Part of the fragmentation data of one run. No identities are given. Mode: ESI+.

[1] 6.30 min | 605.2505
[246.2796, 381] [264.2394, 413] [277.0936, 777]
[278.8356, 492] [297.2319, 571] [309.8390, 618]
[314.0289, 714] [334.7597, 999] [368.9348, 746]
[371.1630, 618] [373.1634, 809] [389.1321, 523]
[389.1832, 761] [408.8610, 476] [437.2128, 508]
[462.1191, 618] [487.0079, 952] [496.1465, 476]
[540.6265, 413] [544.5058, 413] [552.9348, 555]
[556.1875, 587] [565.1398, 904] [566.7369, 428]
[567.7703, 666] [597.3394, 444] [603.3423, 634]
[603.4450, 587]

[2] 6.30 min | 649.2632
[133.8466, 85] [135.0027, 694] [144.1194, 677]
[161.0340, 558] [213.0164, 829] [240.9120, 643]
[258.8866, 812] [279.0583, 812] [281.0067, 609]
[311.2945, 728] [319.9286, 677] [339.2244, 660]
[345.1739, 575] [371.1551, 575] [371.1664, 542]
[414.9766, 491] [468.0551, 626] [477.8107, 271]
[478.2937, 829] [496.8427, 389] [504.8958, 508]
[559.3650, 525] [583.0184, 440] [607.0831, 254]
[616.2729, 271] [644.7468, 440] [646.3499, 609]
[647.3976, 999]

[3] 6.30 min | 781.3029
[184.8830, 577] [226.9535, 999] [231.0495, 538]
[245.9486, 826] [259.9156, 788] [263.1341, 826]
[353.2706, 807] [357.1416, 538] [359.1303, 519]
[371.1675, 884] [371.8688, 749] [372.1644, 519]
[387.1324, 653] [412.2000, 596] [426.8380, 692]
[430.6747, 480] [431.3234, 730] [431.3854, 634]
[463.1293, 519] [478.9120, 730] [491.1717, 557]
[507.1657, 615] [547.3704, 788] [604.1835, 577]
[670.7108, 557] [719.3350, 788] [778.5529, 769]
[779.4583, 577]

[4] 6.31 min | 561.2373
[161.0138, 725] [221.0054, 306] [273.8794, 483]
[279.9701, 596] [281.0434, 725] [282.3060, 467]
[317.1084, 145] [347.7931, 548] [365.1295, 500]
[371.1619, 999] [373.3402, 596] [381.8095, 564]
[393.1957, 532] [393.2076, 177] [393.2208, 596]
[401.1708, 451] [432.2580, 725] [461.1313, 532]
[463.9521, 193] [499.7349, 725] [503.2961, 644]
[512.0404, 209] [551.3074, 628] [553.1454, 580]
[557.1313, 242] [557.4650, 322] [558.4099, 419]
[559.3848, 515]

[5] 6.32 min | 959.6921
[128.9532, 573] [158.9672, 672] [226.9493, 786]
[236.9650, 639] [245.1098, 557] [284.2925, 622]
[302.1451, 606] [302.8790, 770] [306.0113, 852]
[345.1961, 590] [371.1464, 999] [372.1530, 557]
[374.9495, 639] [387.2422, 802] [397.2182, 688]
[474.2111, 557] [483.1024, 622] [517.1377, 786]
[568.8664, 688] [581.1602, 655] [582.4035, 802]
[598.0791, 573] [608.1281, 753] [683.5546, 672]
[721.3779, 606] [724.0692, 557] [915.2646, 672]
[943.9174, 704]

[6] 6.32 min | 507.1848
[142.0601, 519] [155.0742, 506] [177.0019, 480]
[200.1032, 532] [203.0447, 584] [205.0290, 441]
[208.0035, 519] [243.1206, 999] [246.0829, 480]
[260.0953, 532] [285.0851, 571] [288.1445, 480]
[313.0317, 740] [317.1758, 805] [371.1610, 571]
[373.1480, 597] [379.0942, 779] [381.1938, 519]
[383.1480, 441] [401.1669, 545] [417.1404, 740]
[419.1714, 519] [421.1743, 532] [451.2101, 519]
[460.1404, 441] [504.3505, 480] [505.3029, 571]
[505.3440, 597]

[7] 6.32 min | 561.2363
[157.9600, 652] [177.1688, 109] [224.0277, 956]
[280.8328, 760] [295.0879, 608] [303.1458, 543]
[325.8115, 500] [325.8474, 413] [336.1085, 630]
[349.3315, 717] [371.1653, 652] [393.1865, 825]
[405.1390, 891] [427.7431, 391] [430.2783, 565]
[438.0580, 630] [450.8636, 956] [451.8995, 543]
[478.1937, 630] [497.1267, 739] [498.1079, 608]
[545.0494, 695] [553.3749, 196] [558.3300, 999]
[559.2286, 261]

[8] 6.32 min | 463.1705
[127.0415, 870] [142.0601, 666] [148.0354, 870]
[153.0190, 685] [156.0721, 870] [158.9596, 666]
[171.0590, 685] [189.0252, 685] [196.9428, 703]
[199.1078, 851] [215.0867, 685] [219.0629, 870]
[240.9828, 666] [244.9727, 648] [280.9867, 851]
[281.1602, 999] [284.9910, 796] [287.7831, 981]
[337.1585, 629] [352.7621, 592] [373.7442, 759]
[377.2074, 629] [383.1602, 629] [401.1469, 814]
[419.1807, 666] [424.2351, 851] [433.1979, 851]
[461.3365, 685]

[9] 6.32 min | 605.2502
[159.8542, 580] [161.0163, 432] [194.9842, 459]
[308.2366, 176] [317.1013, 742] [359.1530, 338]
[371.1836, 486] [372.1722, 351] [387.1247, 338]
[422.8466, 607] [429.4242, 283] [433.8527, 216]
[437.2378, 661] [453.1570, 500] [486.8147, 202]
[497.1400, 540] [511.0772, 607] [543.7492, 418]
[547.6041, 391] [552.5092, 607] [563.3922, 486]
[576.9313, 243] [580.1051, 378] [593.4787, 67]
[602.1063, 391] [603.4175, 999]

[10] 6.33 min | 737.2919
[209.1216, 464] [216.9236, 999] [243.9427, 492]
[261.1428, 666] [270.9789, 521] [304.8739, 565]
[364.8558, 709] [372.1722, 550] [382.9849, 464]
[385.1731, 507] [387.0229, 594] [387.1247, 651]
[442.9830, 492] [446.2816, 753] [456.1318, 478]
[487.1134, 550] [489.7173, 651] [499.2590, 666]
[512.8064, 434] [533.0309, 521] [533.1504, 666]
[595.4489, 478] [601.6033, 695] [661.6494, 464]
[678.0812, 565] [689.4158, 434] [698.2861, 464]
[703.4075, 637]

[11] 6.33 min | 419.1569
[109.1005, 654] [131.0340, 781] [264.0874, 672]
[293.1236, 654] [297.2728, 763] [321.1402, 745]
[328.1724, 817] [335.1823, 618] [341.2545, 418]
[383.2849, 854] [387.1442, 599] [409.7187, 654]
[417.2908, 999]

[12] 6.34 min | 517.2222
[133.9756, 568] [140.9285, 881] [159.1304, 333]
[241.0821, 509] [264.1587, 548] [288.1142, 764]
[294.7975, 490] [301.1532, 666] [322.9440, 705]
[349.1807, 881] [350.1840, 392] [357.6837, 98]
[362.2262, 999] [371.1670, 588] [381.9804, 822]
[390.8381, 509] [392.2756, 764] [423.0473, 568]
[425.2155, 490] [426.6696, 235] [429.2841, 470]
[504.5473, 842] [508.1077, 548]

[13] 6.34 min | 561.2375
[128.9555, 704] [193.1102, 360] [193.1433, 147]
[220.2133, 360] [224.8806, 590] [229.0935, 557]
[246.0830, 508] [299.2015, 540] [325.7577, 327]
[342.8743, 802] [349.8749, 442] [359.1456, 442]
[371.1614, 999] [373.1713, 655] [387.2306, 590]
[393.2183, 688] [395.3761, 737] [439.1544, 82]
[446.2818, 311] [504.9498, 573] [541.3712, 377]
[550.9550, 82] [554.2838, 213] [557.6298, 311]
[559.3418, 409]

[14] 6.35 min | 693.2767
[164.9189, 999] [201.9996, 842] [220.9286, 529]
[259.0982, 979] [305.9105, 607] [310.8875, 627]
[311.2877, 666] [366.1763, 920] [371.1559, 842]
[375.1385, 548] [389.1559, 333] [397.7065, 411]
[411.3238, 647] [430.7534, 411] [467.0397, 725]
[472.7734, 705] [476.4720, 490] [496.1866, 803]
[533.0403, 392] [538.7764, 764] [565.9605, 666]
[605.1724, 313] [611.2834, 529] [651.4099, 764]
[653.3212, 764] [661.0508, 705] [689.8342, 411]
[691.3143, 294]

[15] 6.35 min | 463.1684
[130.9862, 326] [191.0359, 836] [198.0701, 102]
[199.0966, 693] [213.9936, 550] [221.1357, 632]
[239.0930, 999] [241.1192, 938] [259.0757, 877]
[301.1463, 632] [305.0756, 571] [310.6805, 367]
[337.1457, 591] [343.7852, 673] [348.2611, 917]
[357.1531, 530] [362.1845, 489] [365.1385, 815]
[381.1295, 754] [397.1073, 754] [401.1710, 571]
[408.2538, 795] [419.1592, 306] [430.1051, 713]
[446.7612, 102] [455.1548, 693]

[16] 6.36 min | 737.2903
[135.0022, 817] [161.0619, 945] [260.1179, 454]
[326.8722, 436] [345.1630, 490] [345.2370, 945]
[346.2547, 763] [348.8519, 581] [371.1576, 999]
[387.1326, 726] [429.2181, 581] [429.8245, 708]
[433.2561, 690] [455.9194, 545] [458.8351, 527]
[466.8935, 835] [481.2365, 581] [484.1180, 527]
[543.8237, 690] [567.1353, 890] [602.0577, 654]
[603.0915, 563] [618.1769, 672] [619.2115, 254]
[695.1554, 472] [703.9673, 581] [719.3217, 617]
[733.4180, 636]

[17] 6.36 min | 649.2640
[107.9684, 491] [123.9403, 631] [155.0668, 596]
[184.0991, 631] [243.0172, 859] [255.2139, 491]
[260.1178, 473] [265.1558, 999] [272.2778, 859]
[309.2577, 824] [324.2184, 701] [339.1584, 666]
[342.1412, 491] [371.1616, 613] [378.0582, 719]
[380.8923, 508] [389.1597, 666] [405.1711, 526]
[473.3230, 579] [506.7804, 684] [542.4736, 684]
[550.9991, 666] [565.1509, 648] [593.2217, 648]
[604.0858, 543] [612.3760, 876] [634.7997, 631]
[647.4231, 876]

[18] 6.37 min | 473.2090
[116.0513, 672] [143.1486, 508] [168.9948, 655]
[179.1825, 770] [220.1305, 557] [226.0294, 738]
[226.2465, 180] [243.3028, 655] [252.9108, 492]
[277.2162, 82] [298.3448, 82] [300.0661, 721]
[308.9183, 492] [315.0491, 999] [322.6828, 344]
[340.1488, 459] [351.1267, 738] [406.1933, 704]
[439.9012, 328]

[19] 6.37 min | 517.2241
[132.0978, 679] [171.1022, 999] [172.1112, 700]
[220.2103, 380] [255.1694, 920] [256.8891, 500]
[258.1570, 600] [339.3857, 659] [345.2257, 799]
[351.2834, 560] [371.1707, 780] [403.1425, 700]
[445.3277, 700] [447.2786, 700] [450.2172, 240]
[451.2609, 600] [463.3950, 619] [475.3125, 979]
[489.7261, 100] [514.7236, 320] [515.3741, 540]

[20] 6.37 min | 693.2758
[150.0204, 294] [304.1966, 389] [309.1807, 305]
[330.8060, 379] [331.2188, 431] [335.1313, 358]
[356.8296, 410] [357.1454, 273] [371.1658, 999]
[372.1645, 347] [388.8574, 484] [393.7827, 505]
[409.0341, 315] [413.2432, 315] [419.1794, 452]
[447.2407, 452] [471.7352, 442] [496.7363, 452]
[545.1284, 337] [555.2680, 431] [555.4134, 315]
[585.2985, 463] [597.3055, 473] [601.6229, 347]
[605.4268, 389] [669.9741, 315] [681.0540, 358]
[691.4554, 294]

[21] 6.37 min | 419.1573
[107.9684, 431] [219.0747, 999] [350.1280, 516]
[395.4511, 86] [419.1631, 448]

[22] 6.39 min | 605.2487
[128.9485, 584] [172.9187, 584] [199.0935, 999]
[245.1750, 546] [267.2012, 754] [282.2790, 905]
[320.8795, 584] [325.2115, 754] [331.2221, 566]
[337.1013, 546] [341.2873, 754] [343.1097, 546]
[345.9061, 546] [353.8279, 716] [358.1425, 679]
[389.1946, 697] [410.0084, 641] [414.6843, 886]
[456.3694, 622] [463.1375, 603] [474.2972, 679]
[477.7450, 622] [486.7615, 735] [513.1349, 603]
[524.7048, 867] [543.2057, 584] [566.2627, 679]
[585.9337, 603]

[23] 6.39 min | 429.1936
[111.1199, 262] [160.1183, 482] [169.0774, 200]
[170.1661, 296] [195.0646, 186] [253.0467, 289]
[288.3486, 34] [304.1755, 227] [311.1749, 296]
[311.2958, 999] [312.2960, 262] [312.3451, 220]
[314.0851, 179] [314.3109, 200] [315.7663, 276]
[318.8648, 220] [324.3220, 227] [342.1887, 186]
[342.2328, 62] [359.2092, 241] [369.2595, 248]
[371.1669, 407] [372.1641, 296] [385.1649, 255]
[387.7040, 214] [389.1828, 241] [406.1327, 90]
[427.2941, 186]

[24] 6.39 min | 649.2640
[184.8856, 795] [232.0851, 856] [293.3193, 673]
[307.1191, 856] [314.9710, 795] [318.9359, 693]
[325.9225, 673] [336.9771, 551] [340.1484, 836]
[345.2771, 653] [354.1761, 775] [375.2613, 571]
[376.7857, 571] [380.2125, 938] [383.0585, 673]
[388.2803, 918] [388.8492, 510] [408.5026, 979]
[417.9004, 653] [421.2556, 999] [437.9785, 612]
[462.4353, 489] [509.9794, 592] [553.8754, 856]
[565.1313, 653] [565.2496, 979] [601.1097, 612]
[604.4031, 693]

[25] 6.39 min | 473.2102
[129.9970, 799] [135.0765, 618] [168.9092, 654]
[174.0538, 763] [221.2598, 91] [233.1141, 963]
[251.1191, 727] [278.1877, 727] [302.1275, 254]
[315.1441, 91] [318.8400, 545] [340.1631, 672]
[343.8880, 91] [369.1409, 436] [369.9558, 599]
[371.1627, 745] [387.1517, 836] [392.2159, 418]
[403.1740, 509] [405.1586, 690] [406.8831, 999]
[415.6860, 91] [426.2210, 636] [430.3646, 708]
[432.0342, 727]

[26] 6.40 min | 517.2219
[107.9641, 521] [128.9508, 376] [241.1621, 594]
[280.9898, 449] [282.9850, 550] [323.2333, 709]
[343.2166, 507] [371.1562, 999] [374.9915, 246]
[441.1664, 435] [478.4239, 435] [500.5401, 594]
[513.2431, 290] [515.3961, 478] [515.6627, 348]

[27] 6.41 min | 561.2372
[128.9508, 722] [156.9534, 925] [173.0758, 888]
[220.9372, 795] [226.9563, 888] [289.1552, 629]
[314.0075, 777] [339.1654, 536] [356.2016, 592]
[357.1601, 999] [358.1387, 629] [365.8749, 851]
[368.8427, 851] [371.1550, 573] [371.2585, 722]
[434.7605, 518] [439.9424, 518] [451.4507, 740]
[464.2089, 555] [466.8713, 666] [507.6584, 536]
[515.3148, 758] [526.3747, 722] [531.6757, 703]
[540.6713, 573] [548.4647, 573] [551.2601, 518]
[558.4470, 740]

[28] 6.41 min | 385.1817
[135.0048, 733] [157.1005, 888] [184.8910, 355]
[186.9208, 843] [193.0186, 688] [204.2316, 466]
[250.9362, 821] [275.7912, 111] [279.8233, 355]
[285.1687, 599] [295.1183, 599] [320.7797, 821]
[324.3275, 999] [349.2121, 666]

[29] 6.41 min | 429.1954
[172.0901, 361] [176.1185, 638] [196.9147, 505]
[206.1074, 505] [226.9383, 409] [249.1769, 542]
[256.2703, 494] [263.0273, 385] [265.1393, 385]
[307.2778, 60] [311.2928, 999] [312.2776, 409]
[312.3071, 433] [330.8817, 120] [335.7141, 157]
[352.2722, 446] [369.1906, 397] [371.1547, 385]
[371.2777, 132] [373.1553, 313] [389.2574, 313]
[394.6951, 469] [427.2694, 385]

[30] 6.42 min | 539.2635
[128.9530, 842] [133.0854, 979] [142.9461, 842]
[183.9396, 98] [207.1259, 999] [239.0188, 862]
[250.1707, 881] [290.9856, 372] [294.9406, 901]
[359.2356, 705] [371.1396, 803] [371.1721, 901]
[372.1564, 490] [385.1687, 960] [386.4745, 960]
[388.1587, 529] [401.2155, 783] [433.9475, 862]
[451.2054, 235] [457.3775, 881] [488.9947, 803]
[522.3141, 666] [536.5974, 685] [537.2291, 529]
[537.3998, 548]

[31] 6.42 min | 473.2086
[117.0611, 686] [135.0465, 822] [186.8827, 646]
[186.9208, 627] [201.1262, 999] [235.1331, 783]
[261.9987, 764] [276.2756, 450] [301.1354, 705]
[339.1544, 607] [346.0616, 881] [361.0712, 881]
[368.1817, 901] [403.1860, 529] [406.0204, 470]
[470.4301, 548]

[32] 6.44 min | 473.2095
[107.9703, 632] [133.0831, 999] [142.9437, 416]
[172.1136, 549] [190.9311, 583] [202.0587, 500]
[204.1619, 83] [218.1298, 500] [237.9615, 683]
[260.8981, 516] [267.1328, 666] [289.0232, 649]
[371.1664, 632] [373.9207, 483] [395.4783, 683]
[402.0797, 233] [403.1940, 649] [405.1105, 549]
[419.0648, 433] [420.7042, 500] [421.8971, 666]
[437.2622, 566] [449.7311, 300] [456.4841, 716]
[471.3413, 549]

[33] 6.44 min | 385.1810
[105.0355, 884] [112.9526, 596] [142.9437, 710]
[171.0108, 749] [196.9650, 653] [237.0321, 960]
[244.8727, 538] [269.2481, 806] [296.3264, 596]
[300.1312, 768] [302.2866, 614] [324.3291, 922]
[326.9940, 365] [335.8126, 461] [366.9416, 999]
[370.2123, 941] [382.3226, 461] [383.2805, 614]

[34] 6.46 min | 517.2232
[129.9835, 954] [213.0222, 590] [254.9882, 817]
[300.8802, 908] [341.8025, 976] [345.9064, 613]
[363.1242, 704] [371.1706, 749] [372.1567, 681]
[373.1479, 863] [379.8520, 794] [429.2921, 794]
[431.1952, 772] [439.2626, 908] [467.3104, 772]
[470.5601, 817] [479.0775, 590] [497.4240, 431]
[503.8320, 386] [510.5148, 522] [514.3985, 477]
[515.3596, 999] [515.6948, 477] [517.2191, 636]

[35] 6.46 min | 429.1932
[99.0449, 384] [107.9704, 248] [159.0198, 325]
[161.1249, 367] [163.0049, 282] [185.0157, 350]
[209.1158, 316] [254.1530, 410] [289.1690, 265]
[311.2892, 999] [312.2973, 581] [328.1362, 307]
[371.1632, 265] [372.1529, 171] [372.1797, 248]
[375.1768, 265] [407.8877, 248]

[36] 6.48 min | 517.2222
[97.0643, 999] [114.0893, 766] [158.9621, 716]
[171.0813, 500] [224.0754, 799] [235.1669, 683]
[244.9509, 316] [250.9491, 733] [251.0441, 566]
[292.9038, 383] [323.8493, 400] [371.1629, 716]
[373.1403, 433] [404.2221, 167] [461.2382, 583]
[484.6873, 483] [515.1662, 316]

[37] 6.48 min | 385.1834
[128.1070, 572] [156.9485, 572] [191.0056, 617]
[224.7731, 281] [281.0401, 999] [284.2355, 483]
[285.0279, 595] [297.1771, 281] [306.1331, 460]
[321.6790, 483] [357.2809, 359] [365.1675, 56]
[383.4018, 213]

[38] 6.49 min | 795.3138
[173.0733, 626] [291.0233, 694] [334.8217, 745]
[337.8438, 559] [364.8557, 389] [371.1510, 694]
[373.1903, 474] [410.8555, 677] [429.8738, 728]
[436.9798, 440] [476.8237, 474] [487.9175, 491]
[515.8033, 559] [549.1506, 339] [561.1693, 491]
[582.8694, 999] [585.0144, 576] [586.2921, 525]
[627.2902, 576] [651.1353, 609] [662.8735, 694]
[673.3370, 677] [717.4863, 339] [724.0156, 423]
[747.4929, 389] [777.5148, 559] [792.0051, 508]
[793.5237, 440]

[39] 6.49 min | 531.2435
[184.1828, 678] [193.0935, 464] [226.9506, 785]
[240.9151, 589] [242.9148, 821] [243.9333, 517]
[330.2487, 517] [339.2794, 589] [360.8825, 571]
[385.1457, 517] [399.1841, 696] [448.1714, 571]
[485.9588, 607] [515.0036, 571] [523.2657, 339]
[529.2467, 999] [529.3383, 571]

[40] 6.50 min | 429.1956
[109.0797, 436] [118.9638, 508] [157.0134, 418]
[186.1381, 836] [194.2318, 381] [195.7854, 672]
[233.0657, 545] [239.2437, 654] [278.1779, 472]
[311.2999, 999] [312.3031, 708] [330.6539, 836]
[330.9435, 527] [333.2248, 763] [340.2258, 563]
[350.2955, 690] [355.2109, 508] [363.1811, 599]
[365.1560, 454] [371.1591, 545] [373.1479, 599]
[374.7528, 726] [399.9598, 272] [410.8554, 654]

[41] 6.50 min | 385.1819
[109.1067, 259] [130.8563, 93] [149.1343, 703]
[178.9561, 907] [213.0076, 444] [213.0367, 222]
[251.0499, 647] [272.2580, 278] [324.3329, 592]
[325.2620, 981] [348.6732, 999] [373.0864, 703]

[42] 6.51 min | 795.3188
[129.1453, 567] [135.0119, 469] [184.8884, 271]
[226.9475, 346] [264.9549, 308] [296.2034, 271]
[306.8927, 642] [309.9931, 432] [315.9080, 444]
[322.9116, 629] [326.8000, 481] [336.9481, 407]
[356.8483, 370] [371.1566, 999] [397.2895, 370]
[432.3407, 382] [440.8533, 321] [456.9651, 358]
[467.1942, 284] [515.1119, 481] [555.7698, 518]
[704.9653, 432] [709.4058, 432] [722.7789, 308]
[733.3097, 419] [748.7775, 432] [793.4786, 444]
[795.3074, 346]

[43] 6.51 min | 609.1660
[136.0731, 430] [147.1166, 999] [165.9273, 630]
[177.1288, 845] [191.1018, 615] [206.8941, 584]
[240.2236, 630] [252.8823, 430] [262.8630, 615]
[279.9334, 676] [303.9397, 599] [337.1125, 584]
[342.0527, 523] [342.3841, 384] [346.2655, 461]
[348.1792, 369] [371.1591, 446] [371.8458, 569]
[374.4062, 523] [385.2159, 476] [401.9684, 461]
[408.9012, 430] [519.8340, 492] [553.3795, 384]
[605.4217, 476] [606.4113, 430] [606.4485, 830]
[607.3576, 569]

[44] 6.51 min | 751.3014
[104.9946, 826] [128.9577, 634] [129.9858, 480]
[184.1801, 980] [226.9505, 634] [260.9851, 826]
[280.3031, 519] [333.9991, 634] [341.1478, 500]
[343.2169, 787] [371.1695, 461] [372.9826, 711]
[389.1713, 557] [393.1430, 672] [404.0100, 596]
[428.0147, 711] [456.1359, 596] [457.2119, 787]
[481.1314, 634] [531.0567, 461] [574.3955, 692]
[656.4479, 999] [677.6042, 500] [683.5440, 653]
[685.2674, 634] [728.3382, 692] [746.7475, 768]
[749.7363, 480]

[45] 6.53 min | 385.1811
[119.8424, 102] [128.0280, 918] [133.9065, 937]
[136.1080, 795] [174.1275, 754] [196.0947, 815]
[199.1555, 999] [213.2110, 632] [255.0264, 815]
[261.7510, 754] [269.2550, 856] [277.0771, 571]
[286.8621, 856] [310.2034, 693] [317.1084, 693]
[324.3223, 550] [356.0705, 856] [364.3199, 673]

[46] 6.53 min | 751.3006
[150.9775, 863] [200.8612, 817] [226.9476, 863]
[238.9390, 999] [244.9353, 840] [250.1709, 863]
[259.9156, 840] [264.9193, 976] [309.2052, 636]
[318.8758, 840] [324.8853, 863] [327.9489, 931]
[330.6540, 590] [343.2206, 817] [356.9160, 590]
[357.1492, 794] [358.1466, 658] [364.2173, 658]
[371.1553, 636] [371.2129, 817] [375.1807, 749]
[392.8590, 840] [483.9952, 613] [577.3520, 772]
[608.0103, 794] [619.7363, 658] [634.3234, 794]
[642.2427, 999]

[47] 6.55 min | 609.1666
[134.9980, 629] [242.9241, 814] [243.9333, 907]
[283.2497, 814] [297.2181, 722] [299.2426, 777]
[303.1248, 370] [309.1911, 629] [316.0318, 999]
[326.1994, 537] [326.2354, 666] [367.4491, 537]
[369.1602, 481] [371.1514, 555] [420.8066, 648]
[457.1906, 592] [471.1603, 592] [473.1409, 833]
[489.2239, 555] [498.4676, 425] [507.3224, 574]
[509.3417, 722] [594.5796, 574] [600.6028, 500]
[601.8130, 481] [606.4209, 592] [606.6367, 740]
[607.3633, 814]

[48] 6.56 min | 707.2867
[128.9509, 633] [157.8374, 999] [211.1613, 676]
[249.8908, 605] [268.7261, 450] [270.8739, 577]
[297.2353, 507] [299.1806, 492] [303.0105, 661]
[309.2051, 549] [337.1929, 563] [354.3150, 549]
[365.1104, 591] [374.1790, 549] [390.2124, 577]
[392.0506, 661] [437.1960, 718] [451.8612, 436]
[505.1417, 633] [511.6711, 464] [519.8521, 549]
[526.9415, 549] [534.0834, 535] [551.2792, 535]
[569.2460, 521] [606.6270, 464] [623.7217, 563]
[624.7554, 492]

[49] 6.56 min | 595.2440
[132.9845, 259] [145.9529, 300] [165.9734, 78]
[215.0954, 186] [221.1434, 285] [239.0836, 186]
[242.8527, 197] [243.1102, 62] [252.8822, 129]
[308.9042, 280] [309.2001, 999] [309.9895, 62]
[310.2068, 124] [324.9318, 129] [343.1210, 181]
[358.8399, 171] [362.8511, 176] [371.1629, 176]
[404.8985, 72] [438.7704, 176] [489.1095, 119]
[505.1193, 233] [508.2733, 212] [511.2390, 124]
[577.4044, 191] [591.3567, 155] [592.3589, 135]
[593.3524, 145]

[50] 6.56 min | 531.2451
[104.9987, 999] [143.1009, 621] [184.8938, 567]
[185.8884, 608] [222.1252, 500] [242.9179, 540]
[268.9741, 338] [336.2908, 405] [351.1415, 338]
[365.2549, 135] [395.1858, 378] [429.3168, 459]
[455.3774, 68] [467.0952, 270] [485.5770, 95]
[488.4055, 392] [505.3184, 68] [529.3839, 662]

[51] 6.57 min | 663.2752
[120.0036, 731] [136.0127, 892] [174.0119, 714]
[175.0373, 838] [208.8999, 589] [217.0760, 982]
[222.1637, 571] [240.9181, 678] [258.8929, 625]
[286.9260, 589] [289.9512, 553] [311.2979, 821]
[328.9406, 999] [349.3461, 535] [376.2336, 553]
[383.1443, 696] [389.0966, 606] [395.1824, 696]
[485.7172, 749] [507.3537, 767] [547.8126, 731]
[550.9847, 678] [552.0364, 803] [560.3913, 749]
[579.4003, 910] [584.0276, 625] [632.6899, 642]
[641.0375, 589]

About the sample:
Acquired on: maXis
Method: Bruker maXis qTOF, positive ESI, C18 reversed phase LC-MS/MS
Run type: standard
Material: natural product library compound MLS001158712
Title: NIH Natural Products Library
